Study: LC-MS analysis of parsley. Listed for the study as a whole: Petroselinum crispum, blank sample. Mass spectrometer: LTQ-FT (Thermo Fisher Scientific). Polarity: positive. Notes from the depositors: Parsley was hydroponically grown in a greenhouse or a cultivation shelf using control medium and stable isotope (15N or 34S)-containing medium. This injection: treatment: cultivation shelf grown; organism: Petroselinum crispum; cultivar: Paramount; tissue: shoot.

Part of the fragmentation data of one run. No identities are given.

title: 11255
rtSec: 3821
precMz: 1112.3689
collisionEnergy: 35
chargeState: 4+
mz: [584.3268,648.6436,705.0361,705.9482,845.3787,859.6593,1012.7632,1013.5853,1181.6016,1364.3508,1408.8229,1518.6979,1519.5951,1575.5485]
intensity: [0.06,0.07,0.48,0.06,0.07,0.05,0.27,0.19,0.08,0.15,0.18,1.00,0.23,0.10]

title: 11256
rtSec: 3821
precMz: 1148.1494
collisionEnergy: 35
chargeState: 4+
mz: [704.9814,876.3713,905.0677,912.2819,926.0940,926.8794,952.6006,1334.4855,1335.3846,1370.2308,1419.7706,1469.7612,1525.9176,1526.5510]
intensity: [0.24,0.72,0.22,0.13,1.00,0.21,0.18,0.57,0.17,0.65,0.46,0.25,0.23,0.22]

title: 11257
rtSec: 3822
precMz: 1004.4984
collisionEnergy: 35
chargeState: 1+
mz: [308.0569,713.6492,824.6595,840.8486,841.5106,842.5587,859.7120,946.1189,964.7228,966.7134,968.5294,970.9790,975.3042,986.3567]
intensity: [0.07,0.02,0.02,0.04,0.04,0.03,0.03,0.03,0.02,0.02,0.09,0.03,0.04,1.00]

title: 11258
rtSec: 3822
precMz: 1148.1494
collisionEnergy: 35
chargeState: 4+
mz: [827.1085,876.7322,905.3405,912.4712,926.0494,961.5498,1334.3741,1335.1188,1370.0598,1419.7073,1420.4147,1469.0302,1469.8005,1525.6677]
intensity: [0.33,0.25,0.12,0.15,0.40,0.34,1.00,0.54,0.53,0.49,0.18,0.23,0.11,0.16]

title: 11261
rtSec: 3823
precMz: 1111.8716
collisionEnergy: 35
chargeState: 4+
mz: [369.1246,523.1417,636.8177,831.1752,883.2740,968.4445,976.7111,1011.9541,1034.1526,1058.8921,1067.4745,1093.2472,1120.1465,1350.3710]
intensity: [0.24,0.57,0.45,1.00,0.19,0.43,0.41,0.28,0.40,0.99,0.35,0.74,0.17,0.71]

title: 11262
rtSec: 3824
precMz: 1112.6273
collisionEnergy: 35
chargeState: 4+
mz: [648.6594,704.9075,705.7184,859.6349,1012.7288,1013.3348,1051.0555,1364.2916,1365.1490,1408.9265,1409.9967,1518.5406,1519.4242,1575.7357]
intensity: [0.14,0.19,0.10,0.05,0.06,0.10,0.04,0.18,0.07,0.06,0.05,0.35,1.00,0.07]

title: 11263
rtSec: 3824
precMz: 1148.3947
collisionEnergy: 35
mz: [733.4182,827.5695,841.1880,876.4220,890.5352,903.1226,905.3019,926.7269,1002.6648,1017.9482,1049.8813,1078.9199,1103.7992,1129.5681]
intensity: [0.44,0.42,0.40,0.63,0.79,1.00,0.58,0.60,0.64,0.42,0.52,0.48,0.67,0.91]

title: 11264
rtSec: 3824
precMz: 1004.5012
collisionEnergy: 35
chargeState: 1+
mz: [308.2292,449.2512,824.1516,841.5750,842.3925,857.1912,950.1848,959.9807,968.4976,975.6603,985.8748,986.5571,993.4797,998.9880]
intensity: [0.09,0.02,0.05,0.13,0.04,0.04,0.07,0.04,0.09,0.08,0.35,1.00,0.04,0.02]

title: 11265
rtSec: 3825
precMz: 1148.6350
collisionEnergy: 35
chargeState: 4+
mz: [770.4100,827.1622,876.5215,905.2766,912.1519,926.0736,961.5781,1334.4684,1335.3461,1369.8546,1419.5178,1468.8606,1469.7502,1525.4519]
intensity: [0.19,0.16,0.14,0.14,0.12,0.22,0.41,1.00,0.22,0.21,0.34,0.14,0.25,0.14]

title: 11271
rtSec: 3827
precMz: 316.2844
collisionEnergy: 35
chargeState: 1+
mz: [95.1012,109.0659,121.0825,123.1002,135.0367,137.1069,221.2363,233.1342,245.2639,250.3099,262.2769,263.2277,280.2805,298.2887]
intensity: [0.02,0.02,0.01,0.02,0.02,0.01,0.02,0.03,0.04,0.02,0.07,0.04,0.67,1.00]

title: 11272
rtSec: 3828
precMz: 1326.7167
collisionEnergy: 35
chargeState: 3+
mz: [1026.4470,1214.9565,1220.4998,1238.7213,1369.6448,1370.3939,1419.2220,1420.0686,1475.4076,1476.1365,1603.9108,1617.3192,1617.9926,1748.3011]
intensity: [0.09,0.14,0.10,0.09,0.63,0.27,0.47,0.09,0.35,0.67,0.07,1.00,0.34,0.07]

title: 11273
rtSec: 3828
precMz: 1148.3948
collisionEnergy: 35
mz: [641.2906,677.9572,686.3359,827.2212,876.4761,926.3055,939.3160,952.6317,961.4839,985.7080,1015.8453,1026.0027,1129.1742,1129.8943]
intensity: [0.20,0.27,0.30,0.33,0.38,0.20,0.21,0.37,0.38,0.37,0.24,0.20,1.00,0.48]

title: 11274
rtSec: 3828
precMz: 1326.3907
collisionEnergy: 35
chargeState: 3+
mz: [743.2651,1008.3711,1026.4977,1214.8246,1220.6482,1238.4231,1369.5829,1419.0929,1475.5541,1568.3755,1617.2059,1618.8116,1690.7742,1748.1847]
intensity: [0.04,0.05,0.05,0.15,0.07,0.07,0.65,0.30,0.67,0.04,1.00,0.05,0.08,0.05]

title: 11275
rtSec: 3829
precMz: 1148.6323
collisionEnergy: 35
mz: [686.6688,770.4161,820.1443,827.2347,855.5817,867.9258,876.5583,877.2632,905.2759,912.3723,917.4874,926.1252,961.7238,962.8396]
intensity: [0.15,0.13,0.17,0.45,0.15,0.31,0.59,0.22,0.37,0.14,0.13,1.00,0.67,0.14]

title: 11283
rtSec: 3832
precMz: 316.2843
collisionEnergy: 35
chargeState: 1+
mz: [94.9973,135.1351,137.1193,221.1879,233.2824,239.2528,245.3045,250.3163,251.2935,262.3242,263.3284,268.2208,280.2899,298.2786]
intensity: [0.02,0.02,0.02,0.02,0.02,0.02,0.03,0.01,0.03,0.07,0.04,0.03,0.74,1.00]

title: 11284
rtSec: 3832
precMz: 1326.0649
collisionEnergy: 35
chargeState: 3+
mz: [1008.4681,1215.0095,1220.5770,1238.5662,1369.2639,1369.9233,1419.1688,1475.6713,1476.4584,1603.9872,1617.0302,1617.7163,1690.9847,1748.3209]
intensity: [0.06,0.22,0.10,0.11,0.22,0.65,0.37,0.94,0.23,0.06,0.68,1.00,0.13,0.07]

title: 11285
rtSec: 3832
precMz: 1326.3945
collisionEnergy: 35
mz: [725.3508,743.2323,990.3989,991.3080,1008.5924,1026.4916,1080.4677,1139.5229,1202.5693,1214.8630,1220.5576,1221.5720,1238.6460,1260.4893]
intensity: [0.25,0.34,0.40,0.44,1.00,0.86,0.43,0.42,0.33,0.90,0.77,0.29,0.38,0.28]

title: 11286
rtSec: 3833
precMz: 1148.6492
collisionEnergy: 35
mz: [622.2365,704.9778,713.9427,770.4745,805.7868,818.4746,820.1740,826.9911,876.7173,905.1382,912.0206,912.6973,926.1656,961.7736]
intensity: [0.15,0.12,0.15,0.34,0.14,0.13,0.18,0.56,0.60,0.15,0.21,0.14,0.41,1.00]

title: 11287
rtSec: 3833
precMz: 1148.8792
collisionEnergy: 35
mz: [686.9141,770.3836,818.3784,827.1526,867.6486,869.4539,876.4581,877.0891,905.2704,912.2196,926.1284,926.8030,938.0911,961.7899]
intensity: [0.15,0.20,0.16,0.78,0.16,0.13,0.50,0.36,0.15,0.30,0.63,0.33,0.15,1.00]

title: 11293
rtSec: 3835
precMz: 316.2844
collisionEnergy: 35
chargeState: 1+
mz: [95.0156,109.0636,119.0547,121.0612,123.0181,132.9877,135.0121,137.0681,161.1837,245.2690,250.2993,262.2601,280.3312,298.2580]
intensity: [0.02,0.03,0.02,0.01,0.02,0.01,0.02,0.01,0.01,0.02,0.02,0.05,0.69,1.00]

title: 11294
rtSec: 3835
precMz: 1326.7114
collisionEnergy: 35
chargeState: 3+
mz: [1026.5337,1214.9832,1369.6047,1370.4851,1419.1249,1419.9631,1462.3556,1475.3240,1476.1383,1603.9772,1616.8428,1617.6962,1690.7516,1748.4089]
intensity: [0.10,0.16,0.68,0.20,0.28,0.10,0.08,0.28,0.78,0.12,0.32,1.00,0.08,0.07]

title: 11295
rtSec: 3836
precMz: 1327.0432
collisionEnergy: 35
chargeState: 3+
mz: [1026.4709,1215.3306,1369.7437,1370.4645,1418.8927,1419.6533,1462.3510,1475.8115,1476.5835,1603.9930,1604.6078,1617.3495,1618.1222,1691.1368]
intensity: [0.10,0.19,0.77,0.38,0.13,0.49,0.16,0.72,0.54,0.24,0.10,1.00,0.92,0.11]

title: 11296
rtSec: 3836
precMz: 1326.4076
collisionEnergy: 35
mz: [725.3348,990.4259,1006.9126,1008.4186,1026.5620,1080.3569,1121.4163,1127.6343,1139.6331,1202.5017,1214.8872,1220.5385,1238.4463,1239.6580]
intensity: [0.51,0.56,0.33,0.94,0.73,0.70,0.43,0.63,0.43,0.52,1.00,0.68,0.81,0.33]

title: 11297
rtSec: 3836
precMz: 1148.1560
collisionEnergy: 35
mz: [611.1101,617.6407,709.1680,852.2894,949.5249,952.8796,1043.1593,1050.5585,1059.8730,1067.3691,1093.4952,1103.8967,1129.4510,1130.0592]
intensity: [0.52,0.19,0.51,0.19,0.18,0.40,0.22,0.17,0.31,0.32,0.28,0.26,1.00,0.78]

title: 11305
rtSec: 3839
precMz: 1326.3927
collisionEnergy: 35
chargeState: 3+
mz: [1008.5532,1026.3877,1214.9136,1220.6445,1238.5819,1369.5310,1370.4692,1419.2288,1475.3762,1475.9803,1525.0166,1568.7828,1617.2197,1690.6493]
intensity: [0.07,0.08,0.12,0.07,0.10,0.73,0.05,0.29,0.46,0.30,0.06,0.05,1.00,0.05]

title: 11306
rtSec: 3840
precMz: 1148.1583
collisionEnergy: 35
mz: [673.8682,710.6358,767.4785,815.3361,853.1853,859.5133,937.6536,947.1951,967.8173,985.8892,1056.7339,1093.6411,1111.6061,1129.4094]
intensity: [0.14,0.16,0.21,0.16,0.14,0.17,0.41,0.20,0.16,0.15,0.43,0.19,0.23,1.00]

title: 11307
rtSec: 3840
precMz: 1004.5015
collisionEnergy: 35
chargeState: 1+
mz: [308.1436,824.5276,857.2599,950.7675,966.7974,968.4187,986.3468,987.4597]
intensity: [0.05,0.01,0.02,0.02,0.01,0.02,1.00,0.05]

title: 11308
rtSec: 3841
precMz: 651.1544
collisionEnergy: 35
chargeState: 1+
mz: [271.0574,313.1710,403.2642,433.2105,475.1882,501.2007,519.1746,565.1300,606.4594,607.2483,632.4427,633.3527]
intensity: [1.00,0.01,0.03,0.05,0.04,0.02,0.62,0.05,0.01,0.01,0.01,0.01]

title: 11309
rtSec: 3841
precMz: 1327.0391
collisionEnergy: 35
mz: [725.3320,743.3109,1008.4583,1026.4396,1027.4855,1036.3627,1080.7266,1127.8665,1214.9825,1215.7297,1220.5067,1221.5039,1238.5304,1239.6924]
intensity: [0.42,0.37,0.37,0.66,0.40,0.52,0.45,0.60,1.00,0.63,0.53,0.44,0.70,0.58]

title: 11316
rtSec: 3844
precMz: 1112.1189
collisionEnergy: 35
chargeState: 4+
mz: [583.5089,705.0776,713.5457,1019.6453,1050.8232,1093.5133,1295.9629,1364.0370,1381.7627,1408.8920,1433.5393,1486.5424,1518.3605,1574.9052]
intensity: [0.16,0.32,0.12,0.15,0.15,0.27,0.15,0.15,0.19,0.12,0.18,0.20,1.00,0.34]

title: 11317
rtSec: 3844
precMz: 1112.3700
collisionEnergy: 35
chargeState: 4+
mz: [525.4788,592.0176,648.4144,705.0731,859.9467,950.4794,1012.7640,1050.4756,1363.9454,1364.8363,1408.7289,1518.6750,1519.4984,1575.2078]
intensity: [0.05,0.03,0.10,0.21,0.05,0.03,0.18,0.09,0.11,0.07,0.06,1.00,0.20,0.03]

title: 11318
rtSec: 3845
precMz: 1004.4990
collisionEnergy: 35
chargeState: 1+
mz: [308.1562,731.3022,841.1705,842.3824,950.2612,955.1881,966.3416,970.8556,975.3320,976.5767,980.8079,986.4401,989.1571,991.1147]
intensity: [0.05,0.02,0.04,0.02,0.03,0.04,0.04,0.04,0.03,0.03,0.02,1.00,0.03,0.02]

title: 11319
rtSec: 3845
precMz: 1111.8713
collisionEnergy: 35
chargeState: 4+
mz: [404.4982,691.4846,699.0614,811.5333,925.5670,1003.5020,1031.4542,1036.8890,1094.3220,1129.3783]
intensity: [0.14,0.32,0.31,0.14,1.00,0.39,0.16,0.12,0.43,0.47]

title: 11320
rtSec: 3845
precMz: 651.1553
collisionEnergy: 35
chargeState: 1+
mz: [271.1051,403.2736,433.0398,475.2177,501.1646,519.1191,565.2003,632.2197,633.3612]
intensity: [1.00,0.02,0.05,0.03,0.01,0.64,0.06,0.02,0.02]

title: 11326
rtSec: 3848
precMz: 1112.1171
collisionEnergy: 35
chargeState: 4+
mz: [345.3000,648.5883,691.1271,695.4508,705.0081,810.0594,1012.5477,1013.3409,1093.4497,1363.8268,1408.8547,1486.4149,1518.4783,1519.5151]
intensity: [0.06,0.20,0.10,0.11,0.31,0.07,0.07,0.09,0.13,0.29,0.11,0.07,1.00,0.29]

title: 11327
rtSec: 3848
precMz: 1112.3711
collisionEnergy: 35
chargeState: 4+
mz: [526.7272,639.7852,648.3110,649.3982,705.0231,705.9670,803.0699,859.3890,1013.0566,1364.1055,1408.8762,1518.3948,1519.0800,1575.1346]
intensity: [0.05,0.07,0.13,0.07,0.26,0.07,0.05,0.07,0.28,0.18,0.13,0.95,1.00,0.11]

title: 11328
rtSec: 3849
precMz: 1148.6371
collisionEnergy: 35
mz: [761.5099,770.4573,791.9102,820.2629,826.9408,867.4395,876.5590,877.4745,905.4955,912.1488,926.0060,926.7107,961.5500,962.5280]
intensity: [0.14,0.15,0.14,0.34,0.37,0.18,1.00,0.16,0.15,0.26,0.25,0.15,0.60,0.16]

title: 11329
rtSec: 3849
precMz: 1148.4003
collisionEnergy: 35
mz: [714.0776,756.7148,806.8171,812.6537,826.8749,876.4907,905.1367,925.9167,926.8082,961.5483,981.6262,1018.3289,1091.7960,1105.2124]
intensity: [0.22,0.12,0.12,0.21,0.17,0.56,0.12,0.46,0.13,1.00,0.13,0.23,0.15,0.13]

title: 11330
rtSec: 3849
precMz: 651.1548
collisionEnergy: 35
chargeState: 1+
mz: [271.0679,313.1827,403.2260,433.1227,475.1805,501.1744,519.1301,565.1809,606.3081,632.4017,633.3243]
intensity: [1.00,0.01,0.02,0.06,0.03,0.02,0.62,0.05,0.01,0.02,0.02]

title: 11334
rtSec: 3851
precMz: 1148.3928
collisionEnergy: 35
mz: [704.7725,741.6108,802.2010,811.9884,827.1012,828.0667,876.5836,895.6370,926.1923,938.2142,961.5034,996.4758,1044.4991,1081.1177]
intensity: [0.26,0.17,0.23,0.30,0.93,0.18,0.71,0.17,0.33,0.31,1.00,0.18,0.20,0.23]

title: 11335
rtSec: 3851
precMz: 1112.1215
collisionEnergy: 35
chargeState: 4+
mz: [498.9456,559.8416,590.9459,639.3362,648.4510,695.8556,696.4841,705.1177,1012.7095,1035.6226,1093.7504,1408.7745,1413.6115,1518.3575]
intensity: [0.13,0.09,0.13,0.08,0.32,0.12,0.10,0.11,0.28,0.12,0.24,0.24,0.13,1.00]

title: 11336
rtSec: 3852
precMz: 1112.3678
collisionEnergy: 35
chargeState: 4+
mz: [648.4156,649.0803,696.3359,705.0731,1012.8208,1050.7400,1363.8666,1364.5240,1365.3536,1408.9896,1410.2728,1414.1068,1518.4152,1519.1659]
intensity: [0.23,0.07,0.09,0.62,0.41,0.09,0.16,0.20,0.07,0.21,0.08,0.07,0.54,1.00]

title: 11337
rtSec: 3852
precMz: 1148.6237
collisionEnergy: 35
mz: [686.6544,770.3992,820.1030,827.1265,856.5176,868.5167,869.4006,876.4987,897.1180,905.0840,926.1971,952.9352,961.4689,962.2745]
intensity: [0.19,0.31,0.19,0.70,0.16,0.17,0.15,1.00,0.15,0.23,0.90,0.20,0.74,0.62]

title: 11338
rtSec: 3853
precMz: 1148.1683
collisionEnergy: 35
mz: [475.3359,649.6514,710.5792,766.6188,852.1293,915.9791,996.9580,1033.8951,1086.9199,1099.2422,1103.9290,1111.7333,1129.8865,1132.3757]
intensity: [0.31,0.15,0.33,0.36,0.38,0.33,0.17,0.33,1.00,0.18,0.38,0.17,0.50,0.85]

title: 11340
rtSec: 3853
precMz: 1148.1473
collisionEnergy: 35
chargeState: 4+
mz: [761.5958,827.0162,867.7155,876.7000,912.1584,926.0825,961.5695,1111.4861,1129.5686,1334.3278,1370.0890,1419.4375,1468.8558,1525.3711]
intensity: [0.13,0.26,0.11,0.30,0.15,0.37,0.39,0.10,0.13,1.00,0.75,0.60,0.22,0.11]

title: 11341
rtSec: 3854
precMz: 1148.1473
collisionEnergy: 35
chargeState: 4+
mz: [517.4442,734.7341,922.2780,963.2429,977.1925,991.2363,1046.2506,1102.9368,1111.8264,1126.5804,1130.3450,1410.8627,1527.3961,1610.1490]
intensity: [0.88,0.29,0.31,0.57,0.28,0.34,0.41,0.63,0.31,0.63,1.00,0.32,0.88,0.33]

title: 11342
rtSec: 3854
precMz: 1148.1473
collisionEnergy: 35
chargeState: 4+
mz: [770.4196,827.0468,876.5386,912.2478,926.0492,961.7671,1334.2974,1334.9240,1369.7450,1370.5734,1419.5854,1469.0765,1525.7661,1582.5272]
intensity: [0.27,0.26,0.32,0.22,0.48,0.95,1.00,0.70,0.39,0.45,0.97,0.48,0.20,0.11]

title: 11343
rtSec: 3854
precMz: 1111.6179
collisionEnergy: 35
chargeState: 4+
mz: [875.2919,884.6112,920.2169,965.8518,968.7528,1057.7029,1080.8979,1094.3157,1408.9110,1518.9879,1523.6273]
intensity: [0.09,0.15,0.11,0.23,0.08,1.00,0.16,0.13,0.10,0.22,0.15]

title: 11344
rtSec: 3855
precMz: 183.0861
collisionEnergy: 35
mz: [68.9770,86.9709,98.9641,111.0108,123.0687,129.0296,141.9722,147.0192,164.9512]
intensity: [0.04,0.01,0.03,0.04,0.01,0.11,0.10,0.66,1.00]

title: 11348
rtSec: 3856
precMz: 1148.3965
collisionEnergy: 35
mz: [622.2494,770.4955,827.4071,833.0437,846.3616,855.5336,867.4962,876.5536,889.4773,896.6611,925.8058,961.4927,978.9767,1129.2888]
intensity: [0.26,0.26,0.30,0.24,0.24,0.25,0.24,0.26,0.20,0.26,0.20,1.00,0.21,0.26]

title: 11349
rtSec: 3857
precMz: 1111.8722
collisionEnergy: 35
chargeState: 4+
mz: [799.5953,886.0466,947.5774,977.6320,1057.0413,1057.6924,1061.4749,1075.7010,1079.1675,1088.8790,1093.1445,1094.8207,1414.6362,1519.2036]
intensity: [0.49,0.48,0.30,0.58,1.00,0.51,0.24,0.88,0.54,0.77,0.75,0.50,0.56,0.52]

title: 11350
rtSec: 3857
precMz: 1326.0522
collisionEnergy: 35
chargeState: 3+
mz: [1026.5869,1127.8915,1215.0032,1238.6379,1239.6619,1369.6895,1370.4072,1418.7812,1419.6143,1475.7052,1476.4363,1604.0150,1617.3917,1618.0822]
intensity: [0.10,0.09,0.11,0.11,0.07,0.71,0.23,0.13,0.36,0.78,0.32,0.14,1.00,0.33]

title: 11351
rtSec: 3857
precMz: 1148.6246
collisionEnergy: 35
mz: [686.5952,770.5387,827.1350,855.5284,869.3586,876.3525,877.2671,902.9796,904.8947,925.8615,926.6836,961.7588,1101.8181,1130.7133]
intensity: [0.14,0.44,0.34,0.18,0.17,0.48,0.18,0.15,0.19,0.45,0.16,1.00,0.12,0.19]

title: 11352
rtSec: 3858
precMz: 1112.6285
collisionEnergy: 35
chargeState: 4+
mz: [639.8925,648.4783,696.6058,705.0291,706.0275,1012.9015,1013.6532,1364.1459,1408.9397,1409.9056,1486.8778,1518.8398,1519.6350,1575.1709]
intensity: [0.05,0.09,0.07,0.31,0.05,0.21,0.06,0.15,0.08,0.05,0.05,1.00,0.46,0.05]

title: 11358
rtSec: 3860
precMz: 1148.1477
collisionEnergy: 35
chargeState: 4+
mz: [770.3770,826.9653,827.6267,876.5602,912.2461,926.3221,961.6277,1334.5782,1369.8466,1370.5431,1419.3746,1420.0775,1469.0565,1525.8192]
intensity: [0.14,0.19,0.18,0.30,0.07,0.35,0.55,1.00,0.35,0.18,0.35,0.18,0.26,0.20]

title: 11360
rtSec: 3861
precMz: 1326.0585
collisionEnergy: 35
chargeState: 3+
mz: [1127.5959,1214.9775,1220.5386,1238.6241,1369.7975,1419.1766,1419.9437,1462.4136,1475.3047,1476.1168,1604.0490,1617.2748,1618.0746,1690.8301]
intensity: [0.13,0.13,0.10,0.13,1.00,0.50,0.13,0.08,0.33,0.72,0.09,0.99,0.45,0.09]

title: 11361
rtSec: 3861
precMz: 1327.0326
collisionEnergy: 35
mz: [707.3787,743.2434,1008.4851,1026.5002,1027.5162,1078.8657,1121.5723,1127.8943,1202.4064,1215.4502,1220.6299,1221.6497,1238.5996,1239.7107]
intensity: [0.21,0.30,0.33,0.46,0.29,0.19,0.24,0.51,0.24,1.00,0.26,0.33,0.41,0.38]

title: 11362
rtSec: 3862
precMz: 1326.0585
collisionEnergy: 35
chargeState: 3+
mz: [725.4818,990.4735,1008.3875,1026.4385,1080.3319,1214.6765,1220.5188,1238.6237,1369.5625,1419.0914,1475.5740,1616.8910,1617.5013,1690.5515]
intensity: [0.08,0.08,0.09,0.11,0.11,0.09,0.12,0.11,0.86,0.42,1.00,0.60,0.60,0.10]

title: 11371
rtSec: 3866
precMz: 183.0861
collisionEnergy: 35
mz: [68.9816,86.9817,99.0074,111.0138,123.0298,129.0403,141.8548,146.9557,164.9571]
intensity: [0.04,0.01,0.03,0.03,0.01,0.12,0.10,0.58,1.00]

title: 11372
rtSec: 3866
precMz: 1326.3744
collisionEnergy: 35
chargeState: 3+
mz: [990.5043,1026.5851,1080.3188,1139.7109,1214.8696,1220.5807,1238.5312,1369.5704,1419.0175,1419.6752,1475.2689,1475.9023,1617.1833,1691.0123]
intensity: [0.05,0.06,0.06,0.05,0.13,0.06,0.06,0.72,0.25,0.14,0.35,0.47,1.00,0.07]

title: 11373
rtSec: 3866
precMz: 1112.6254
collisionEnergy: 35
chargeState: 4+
mz: [648.5337,673.8293,696.4918,704.9249,705.5793,737.1419,859.6223,1012.9999,1364.1766,1364.9185,1408.8734,1518.8345,1519.5779,1575.3356]
intensity: [0.21,0.06,0.06,0.18,0.12,0.06,0.07,0.27,0.18,0.06,0.08,1.00,0.72,0.14]

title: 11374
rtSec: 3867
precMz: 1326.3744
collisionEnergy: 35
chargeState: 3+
mz: [725.3978,1215.0859,1220.5472,1238.6050,1369.7031,1370.5273,1419.2378,1420.0039,1475.6921,1476.4480,1604.0206,1616.7476,1617.4208,1618.0674]
intensity: [0.08,0.11,0.09,0.10,0.77,0.15,0.41,0.08,0.75,0.22,0.09,0.10,1.00,0.28]

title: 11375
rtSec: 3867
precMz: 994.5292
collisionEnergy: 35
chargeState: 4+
mz: [774.4962,803.6312,859.3861,909.1392,913.4374,1080.1346,1080.8447,1129.9224,1186.4009,1214.6865,1215.4453,1238.5574,1239.7458,1369.6901]
intensity: [0.23,0.10,0.28,0.82,0.52,1.00,0.45,0.61,0.33,0.21,0.41,0.11,0.11,0.22]

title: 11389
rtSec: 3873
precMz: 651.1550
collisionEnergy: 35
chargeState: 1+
mz: [271.0784,403.2255,433.2005,475.1407,501.1940,519.1273,565.0994,632.5358,633.3963]
intensity: [1.00,0.02,0.05,0.03,0.01,0.57,0.06,0.02,0.03]

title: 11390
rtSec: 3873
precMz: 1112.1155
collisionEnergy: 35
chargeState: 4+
mz: [625.6994,648.3348,705.0063,1012.7654,1030.2654,1050.4575,1093.5050,1183.1055,1295.8047,1363.8490,1364.5566,1518.4174,1519.0995,1574.9753]
intensity: [0.13,0.22,0.37,0.17,0.12,0.17,0.10,0.11,0.12,0.18,0.11,1.00,0.08,0.25]

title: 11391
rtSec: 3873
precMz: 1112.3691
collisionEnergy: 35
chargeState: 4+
mz: [592.0441,648.4106,704.8575,705.6243,1012.8669,1045.3586,1069.6299,1295.8534,1364.1437,1408.8903,1413.8083,1518.7699,1575.0060,1575.6721]
intensity: [0.06,0.07,0.30,0.10,0.19,0.04,0.05,0.04,0.13,0.08,0.04,1.00,0.05,0.04]

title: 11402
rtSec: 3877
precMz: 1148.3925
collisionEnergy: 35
mz: [543.1276,640.2657,707.1320,763.4489,770.5022,826.9565,862.5447,867.6580,876.6002,904.9294,926.3347,939.1487,961.4352,1084.7483]
intensity: [0.16,0.14,0.24,0.19,0.30,0.46,0.30,0.25,0.86,0.22,0.36,0.14,1.00,0.19]

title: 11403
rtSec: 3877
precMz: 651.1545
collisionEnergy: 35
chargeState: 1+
mz: [271.0758,403.1225,433.1671,475.2582,501.0572,519.2173,565.1710,632.2248,633.2404]
intensity: [1.00,0.02,0.06,0.03,0.01,0.56,0.06,0.03,0.02]

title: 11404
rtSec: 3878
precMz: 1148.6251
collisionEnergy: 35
mz: [714.2264,770.6019,806.2460,817.8097,827.1023,869.7778,876.4858,877.1866,911.9579,926.0305,938.2109,961.1671,961.8533,986.1282]
intensity: [0.15,0.46,0.20,0.20,0.53,0.20,0.62,0.22,0.13,0.95,0.21,0.29,1.00,0.12]

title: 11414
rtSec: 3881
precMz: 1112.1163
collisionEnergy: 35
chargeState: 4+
mz: [576.9578,648.5331,696.2305,704.8381,859.4220,931.1506,1012.7972,1182.6321,1279.6763,1363.8396,1364.8522,1409.0353,1518.4569,1519.6271]
intensity: [0.05,0.12,0.06,0.24,0.04,0.04,0.15,0.06,0.06,0.30,0.06,0.15,1.00,0.14]

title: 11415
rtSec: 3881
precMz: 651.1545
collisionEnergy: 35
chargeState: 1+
mz: [271.0805,313.1865,403.1918,433.1584,475.1626,501.2111,519.2258,565.0556,632.5258,633.4985]
intensity: [1.00,0.01,0.01,0.05,0.03,0.01,0.57,0.06,0.03,0.02]

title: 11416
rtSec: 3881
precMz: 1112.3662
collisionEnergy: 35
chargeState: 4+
mz: [639.9266,648.3356,648.9357,704.8954,988.8936,1012.8716,1234.6842,1337.1301,1364.0780,1364.8851,1408.7423,1409.7385,1518.6548,1519.6902]
intensity: [0.03,0.06,0.06,0.17,0.03,0.14,0.03,0.03,0.07,0.04,0.09,0.05,1.00,0.03]

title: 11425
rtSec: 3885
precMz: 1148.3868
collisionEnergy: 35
mz: [678.5474,714.0105,770.5559,819.9971,826.9911,869.4507,876.6174,881.6854,905.0515,925.9756,926.8096,961.6263,1045.6023,1052.0404]
intensity: [0.19,0.18,0.20,0.61,0.17,0.22,0.47,0.20,0.23,0.91,0.33,1.00,0.10,0.14]

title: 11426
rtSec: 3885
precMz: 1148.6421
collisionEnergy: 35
mz: [713.9734,770.7522,813.3152,820.1748,826.7811,848.8596,876.4733,877.1218,904.9727,905.6073,926.2083,953.1742,961.5155,962.1975]
intensity: [0.23,0.41,0.17,0.16,0.17,0.23,0.47,0.19,0.23,0.21,1.00,0.17,0.86,0.40]

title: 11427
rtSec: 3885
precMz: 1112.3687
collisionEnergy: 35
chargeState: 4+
mz: [574.0001,591.8228,648.7454,696.3453,704.8477,705.5032,859.8167,1012.6343,1013.4001,1050.2144,1070.7102,1363.7943,1408.9052,1518.7616]
intensity: [0.04,0.04,0.09,0.04,0.19,0.10,0.12,0.13,0.07,0.05,0.04,0.11,0.06,1.00]

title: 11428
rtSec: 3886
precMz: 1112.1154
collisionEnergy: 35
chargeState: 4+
mz: [574.4121,648.4308,696.0519,704.8923,794.3782,859.7865,1012.7014,1056.6179,1187.8279,1363.9886,1409.0133,1518.4413,1519.7241,1631.3889]
intensity: [0.04,0.05,0.06,0.32,0.04,0.17,0.16,0.04,0.05,0.06,0.09,1.00,0.05,0.07]

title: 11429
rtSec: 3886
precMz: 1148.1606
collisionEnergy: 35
mz: [377.0072,573.5149,716.0992,823.4434,867.8865,875.3011,876.8013,893.1515,1019.6311,1041.5573,1093.2377,1126.1277,1129.3955,1130.5106]
intensity: [0.20,0.28,0.30,0.24,0.52,0.38,0.58,0.19,0.33,0.37,0.21,0.28,0.47,1.00]

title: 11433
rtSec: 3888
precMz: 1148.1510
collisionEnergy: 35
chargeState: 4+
mz: [827.0291,861.8115,876.5161,925.9779,961.6229,1035.8398,1043.8889,1122.5784,1334.3491,1335.1710,1369.8881,1419.5511,1468.9296,1525.6053]
intensity: [0.25,0.07,0.25,0.33,0.39,0.07,0.07,0.10,1.00,0.10,0.60,0.31,0.18,0.07]

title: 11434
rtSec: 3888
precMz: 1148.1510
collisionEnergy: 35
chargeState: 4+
mz: [770.5994,818.3430,827.0336,876.7091,926.3269,961.7698,1334.7097,1335.5715,1370.3875,1419.7711,1420.5203,1469.2887,1469.9816,1526.1356]
intensity: [0.14,0.12,0.17,0.19,0.32,0.41,1.00,0.44,0.33,0.49,0.14,0.24,0.13,0.19]

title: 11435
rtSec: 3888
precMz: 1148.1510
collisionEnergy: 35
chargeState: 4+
mz: [819.9661,869.6906,876.6132,926.3331,961.5282,962.1611,1334.5170,1335.4264,1370.1353,1419.3638,1420.0338,1468.9817,1469.6414,1525.4645]
intensity: [0.11,0.16,0.37,0.26,0.43,0.21,1.00,0.12,0.57,0.40,0.27,0.16,0.13,0.15]

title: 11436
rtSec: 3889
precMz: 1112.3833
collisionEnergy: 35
mz: [591.7555,592.4306,639.1699,648.4973,673.3820,683.1973,696.3126,705.2113,859.5038,989.8760,1012.8345,1013.5146,1050.6832,1093.7141]
intensity: [0.16,0.17,0.14,0.66,0.18,0.09,0.23,1.00,0.34,0.10,0.53,0.14,0.26,0.11]

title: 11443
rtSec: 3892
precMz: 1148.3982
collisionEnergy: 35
mz: [686.5331,742.7750,761.5079,770.5579,771.3556,827.1785,856.7556,868.0386,876.5994,904.9695,925.9055,926.5331,961.5403,985.7733]
intensity: [0.14,0.11,0.12,0.31,0.11,0.32,0.21,0.13,0.45,0.30,0.56,0.11,1.00,0.12]

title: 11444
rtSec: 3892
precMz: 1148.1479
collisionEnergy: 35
mz: [532.2990,541.4835,615.0394,645.4277,663.3011,818.6930,862.8640,965.0348,967.2233,1039.2887,1045.6099,1080.3845,1085.5903,1129.3169]
intensity: [0.15,0.45,0.48,0.38,0.35,0.52,0.33,0.42,0.14,0.27,0.12,1.00,0.15,0.42]

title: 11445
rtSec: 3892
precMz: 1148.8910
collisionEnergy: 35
mz: [686.7493,761.8195,770.5277,818.1190,827.0262,876.7688,905.1704,912.2094,926.2349,938.4952,961.5360,962.1614,962.7930,1137.4631]
intensity: [0.13,0.14,0.34,0.16,0.49,0.89,0.29,0.19,0.96,0.23,1.00,0.48,0.13,0.13]

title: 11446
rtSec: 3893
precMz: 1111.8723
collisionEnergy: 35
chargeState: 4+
mz: [819.3026,842.6069,857.0709,863.5729,884.6245,903.0696,919.4735,923.4669,959.4005,983.5920,1061.1390,1093.3713,1188.0297,1287.3143]
intensity: [0.38,0.45,0.62,0.13,0.25,0.09,0.14,0.40,0.28,0.19,0.28,1.00,0.23,0.20]

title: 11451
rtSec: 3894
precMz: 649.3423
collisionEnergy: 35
mz: [311.0755,363.3752,407.4095,433.2381,509.5685,511.1027,558.0627,583.9102,603.5541,605.3588,613.3401,617.3912,631.2833,633.5234]
intensity: [0.08,0.09,0.11,0.10,0.09,0.13,0.20,0.12,0.11,0.21,0.09,0.11,1.00,0.08]

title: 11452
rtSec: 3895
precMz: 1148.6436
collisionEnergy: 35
mz: [770.5492,820.0310,827.1160,848.8267,867.4388,869.7574,876.5663,877.2823,905.1919,912.4558,917.3888,925.9507,926.5812,961.6471]
intensity: [0.41,0.14,0.51,0.12,0.18,0.21,0.93,0.20,0.27,0.17,0.13,0.34,0.29,1.00]

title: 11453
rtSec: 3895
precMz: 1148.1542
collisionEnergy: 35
mz: [386.0356,551.5580,566.4813,844.5782,859.4901,863.5785,953.3759,985.6991,1048.1769,1063.6079,1090.0601,1091.0673,1103.2654,1129.2693]
intensity: [0.54,0.77,0.99,0.38,0.59,0.39,1.00,0.49,0.40,0.76,0.54,0.54,0.90,0.65]

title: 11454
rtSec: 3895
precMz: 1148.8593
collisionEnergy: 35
mz: [762.2876,770.6489,813.0516,817.8903,827.3511,869.5757,876.6960,905.1962,911.9177,926.2058,927.0607,961.6967,962.6833,1122.0586]
intensity: [0.11,0.47,0.13,0.21,0.48,0.23,0.87,0.18,0.11,0.32,0.17,1.00,0.24,0.10]

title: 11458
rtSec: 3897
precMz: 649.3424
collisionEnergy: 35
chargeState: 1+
mz: [407.2388,487.3877,520.5468,545.7596,604.0940,605.0060,605.6376,613.2163,617.2748,622.5699,625.9630,630.6293,631.3566,640.6956]
intensity: [0.10,0.10,0.14,0.09,0.12,0.12,0.21,0.15,0.22,0.09,0.14,0.40,1.00,0.11]

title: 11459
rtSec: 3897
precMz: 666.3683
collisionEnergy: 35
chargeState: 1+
mz: [325.2018,468.8229,477.8490,576.4507,599.2941,620.3735,622.4866,627.7485,628.7585,631.4391,647.4440,648.3371,649.5002,657.2165]
intensity: [0.39,0.20,0.19,0.14,0.14,0.19,0.26,0.17,0.16,0.14,0.55,1.00,0.20,0.19]
